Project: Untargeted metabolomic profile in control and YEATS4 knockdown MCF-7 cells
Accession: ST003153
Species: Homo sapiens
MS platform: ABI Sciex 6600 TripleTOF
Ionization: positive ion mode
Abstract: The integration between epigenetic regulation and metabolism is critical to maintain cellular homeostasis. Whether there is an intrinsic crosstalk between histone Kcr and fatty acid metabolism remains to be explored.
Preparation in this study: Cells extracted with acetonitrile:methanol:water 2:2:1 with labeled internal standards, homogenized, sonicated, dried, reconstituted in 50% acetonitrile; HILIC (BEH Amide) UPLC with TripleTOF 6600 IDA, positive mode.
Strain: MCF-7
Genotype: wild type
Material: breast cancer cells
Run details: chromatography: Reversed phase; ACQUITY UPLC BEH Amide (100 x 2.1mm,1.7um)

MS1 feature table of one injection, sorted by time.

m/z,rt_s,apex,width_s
1094.565,472,1.8e3,3
583.174,472,1.5e3,6
955.779,473,1.6e4,4
955.402,473,1.4e4,3
601.360,473,1.3e4,8
1092.189,473,1.0e4,3
1092.038,473,8.3e3,3
849.700,473,7.2e3,4
956.158,473,6.4e3,3
955.279,473,6.4e3,3
1091.753,473,5.5e3,3
1091.611,473,3.2e3,4
567.194,473,3.2e3,3
562.333,473,3.1e3,3
1094.172,473,2.5e3,3
250.104,473,2.4e3,4
934.402,473,2.2e3,3
207.066,473,1.9e3,18
424.124,473,1.7e3,9
579.199,473,1.7e3,6
757.418,473,1.6e3,2
537.121,474,1.3e4,6
628.376,474,1.2e4,4
394.104,474,1.0e4,7
1073.238,474,8.9e3,6
993.043,474,4.4e3,3
624.344,474,4.4e3,4
936.014,474,2.7e3,3
594.140,474,2.0e3,12
840.219,474,1.6e3,6
577.179,474,1.5e3,5
665.142,474,3.2e3,9
345.093,474,2.7e3,3
306.088,474,2.0e3,15
328.225,474,1.7e3,6
1157.410,475,6.5e3,3
874.303,475,5.3e3,3
322.088,475,3.8e3,4
208.177,475,2.9e3,31
775.242,475,2.5e3,10
857.306,475,1.7e3,3
176.967,475,1.6e3,6
183.522,476,7.3e3,12
535.208,476,4.5e3,4
958.463,476,2.4e3,3
563.852,476,2.2e3,3
959.972,476,1.5e3,4
404.041,476,3.5e3,17
245.067,476,3.4e3,8
389.141,476,2.9e3,9
775.250,476,2.5e3,4
224.085,476,2.3e3,22
881.862,476,2.0e3,6
629.177,476,1.6e3,4
977.416,477,2.2e3,4
470.163,477,1.9e3,6
667.624,478,1.1e4,3
258.120,478,9.4e3,26
896.488,478,7.8e3,3
537.619,478,3.3e3,4
927.508,478,3.1e3,3
450.037,478,2.4e3,11
742.229,478,2.3e3,5
332.575,478,2.2e3,29
526.684,478,1.1e4,3
180.094,478,5.3e3,3
873.275,478,4.3e3,3
222.036,478,3.4e3,6
536.186,478,3.1e3,14
992.412,478,3.0e3,3
757.433,478,2.9e3,3
1052.363,478,2.6e3,3
345.098,478,2.1e3,3
997.042,478,1.8e3,4
366.043,478,1.8e3,7
797.434,478,1.7e3,3
771.234,479,4.3e3,2
698.414,479,3.2e3,7
927.390,479,1.7e3,3
873.806,479,1.5e3,3
1110.335,479,1.5e4,3
924.875,479,4.7e3,3
925.079,479,4.6e3,3
974.801,479,4.1e3,5
925.278,479,4.1e3,3
530.003,479,3.8e3,13
932.181,479,3.7e3,4
1113.759,479,3.3e3,3
140.006,479,3.3e3,102
978.395,479,3.0e3,3
771.066,479,3.0e3,3
183.158,479,2.9e3,3
974.037,479,2.9e3,2
661.058,479,1.9e3,3
661.203,479,1.6e3,3
863.592,480,1.5e4,5
1110.192,480,1.5e4,3
1110.477,480,1.3e4,3
777.639,480,1.3e4,3
972.169,480,1.2e4,3
